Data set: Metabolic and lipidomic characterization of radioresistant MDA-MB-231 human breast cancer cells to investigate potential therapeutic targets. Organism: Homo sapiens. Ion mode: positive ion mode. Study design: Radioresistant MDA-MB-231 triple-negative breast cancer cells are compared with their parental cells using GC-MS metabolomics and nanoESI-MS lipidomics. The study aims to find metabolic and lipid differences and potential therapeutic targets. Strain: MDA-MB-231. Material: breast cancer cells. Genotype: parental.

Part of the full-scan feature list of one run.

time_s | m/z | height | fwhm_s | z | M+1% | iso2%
20 | 704.2 | 2.0e4 | 6 | - | - | -
20 | 1014.5 | 3.3e4 | 3 | - | - | -
20 | 578.5 | 3.3e4 | 8 | - | - | -
20 | 563.8 | 3.0e4 | 2 | - | - | -
20 | 562.7 | 2.5e4 | 2 | - | - | -
20 | 797.6 | 2.2e4 | 17 | - | - | -
20 | 826.2 | 2.0e4 | 8 | - | - | -
20 | 565.0 | 2.0e4 | 5 | - | - | -
20 | 537.0 | 1.8e4 | 4 | - | - | -
20 | 1032.4 | 2.6e4 | 3 | - | - | -
20 | 721.2 | 1.9e4 | 4 | - | - | -
20 | 1037.0 | 3.1e4 | 2 | - | - | -
20 | 797.2 | 1.8e4 | 2 | - | - | -
20 | 759.4 | 3.1e4 | 13 | - | - | -
20 | 808.7 | 2.5e4 | 6 | - | - | -
20 | 687.3 | 2.1e4 | 11 | - | - | -
20 | 595.7 | 2.1e4 | 3 | - | - | -
20 | 809.0 | 1.9e4 | 4 | - | - | -
20 | 625.1 | 1.9e4 | 3 | - | - | -
20 | 612.4 | 1.7e4 | 5 | - | - | -
20 | 817.1 | 3.1e4 | 4 | - | - | -
20 | 762.4 | 2.5e4 | 1 | - | - | -
20 | 822.5 | 2.1e4 | 12 | - | - | -
20 | 783.1 | 2.1e4 | 1 | - | - | -
20 | 812.4 | 2.0e4 | 11 | - | - | -
20 | 815.8 | 2.0e4 | 4 | - | - | -
20 | 770.5 | 1.8e4 | 2 | - | - | -
20 | 705.7 | 1.7e4 | 3 | - | - | -
20 | 809.4 | 2.2e4 | 9 | - | - | -
20 | 686.1 | 2.2e4 | 10 | - | - | -
20 | 592.3 | 2.1e4 | 0 | - | - | -
20 | 747.5 | 2.0e4 | 9 | - | - | -
20 | 833.6 | 1.8e4 | 1 | - | - | -
20 | 1041.6 | 1.8e4 | 2 | - | - | -
20 | 773.3 | 1.7e4 | 5 | - | - | -
20 | 627.3 | 1.7e4 | 1 | - | - | -
21 | 565.2 | 2.0e4 | 5 | - | - | -
21 | 580.6 | 1.8e4 | 1 | - | - | -
21 | 598.9 | 1.7e4 | 3 | - | - | -
21 | 1019.7 | 1.7e4 | 5 | - | - | -
21 | 1014.4 | 3.3e4 | 9 | 1 | 66 | -
21 | 783.6 | 2.6e4 | 9 | - | - | -
21 | 1037.2 | 2.3e4 | 4 | - | - | -
21 | 480.6 | 2.0e4 | 2 | - | - | -
21 | 811.5 | 2.0e4 | 6 | - | - | -
21 | 794.5 | 2.0e4 | 1 | - | - | -
21 | 770.5 | 1.9e4 | 3 | - | - | -
21 | 1039.1 | 1.9e4 | 11 | - | - | -
21 | 1031.7 | 1.8e4 | 1 | - | - | -
21 | 820.6 | 2.6e4 | 7 | - | - | -
21 | 944.1 | 2.1e4 | 6 | - | - | -
21 | 578.1 | 2.1e4 | 1 | - | - | -
21 | 1168.4 | 1.9e4 | 5 | - | - | -
21 | 596.2 | 2.2e4 | 2 | - | - | -
21 | 811.7 | 1.9e4 | 3 | - | - | -
21 | 1168.1 | 1.9e4 | 5 | - | - | -
21 | 814.2 | 1.9e4 | 5 | - | - | -
21 | 808.6 | 2.5e4 | 1 | - | - | -
21 | 895.1 | 2.2e4 | 6 | - | - | -
21 | 719.3 | 1.7e4 | 4 | - | - | -
21 | 608.8 | 2.4e4 | 6 | - | - | -
21 | 1155.7 | 3.4e4 | 1 | - | - | -
21 | 1036.0 | 2.3e4 | 2 | - | - | -
21 | 626.9 | 2.2e4 | 6 | - | - | -
21 | 799.3 | 2.1e4 | 5 | - | - | -
21 | 626.1 | 2.1e4 | 4 | - | - | -
21 | 624.8 | 1.8e4 | 2 | - | - | -
21 | 796.8 | 2.4e4 | 2 | - | - | -
21 | 609.2 | 2.3e4 | 6 | - | - | -
21 | 782.2 | 2.2e4 | 2 | - | - | -
21 | 748.5 | 2.2e4 | 6 | - | - | -
21 | 795.5 | 2.1e4 | 3 | - | - | -
21 | 744.6 | 2.0e4 | 3 | - | - | -
21 | 592.4 | 1.9e4 | 4 | - | - | -
21 | 1155.4 | 1.6e4 | 1 | - | - | -
22 | 796.5 | 2.2e4 | 11 | - | - | -
22 | 719.9 | 2.1e4 | 1 | - | - | -
22 | 795.6 | 2.1e4 | 11 | - | - | -
22 | 772.6 | 2.0e4 | 2 | - | - | -
22 | 594.0 | 2.0e4 | 1 | - | - | -
22 | 781.8 | 1.9e4 | 2 | - | - | -
22 | 774.6 | 1.9e4 | 2 | - | - | -
22 | 733.6 | 3.4e4 | 5 | - | - | -
22 | 762.5 | 3.3e4 | 8 | - | - | -
22 | 609.9 | 1.6e4 | 1 | - | - | -
22 | 564.2 | 3.2e4 | 7 | - | - | -
22 | 1041.4 | 1.6e4 | 1 | - | - | -
22 | 762.1 | 3.2e4 | 3 | - | - | -
22 | 584.9 | 2.2e4 | 2 | - | - | -
22 | 704.5 | 2.1e4 | 4 | - | - | -
22 | 894.9 | 2.1e4 | 10 | - | - | -
22 | 730.5 | 2.0e4 | 4 | - | - | -
22 | 719.7 | 1.9e4 | 5 | - | - | -
22 | 778.3 | 1.8e4 | 10 | - | - | -
22 | 746.6 | 3.2e4 | 4 | - | - | -
22 | 611.3 | 2.5e4 | 5 | 1 | 56 | -
22 | 718.4 | 2.3e4 | 7 | - | - | -
22 | 834.5 | 1.7e4 | 8 | - | - | -
22 | 750.4 | 1.7e4 | 5 | - | - | -
22 | 823.9 | 1.7e4 | 4 | - | - | -
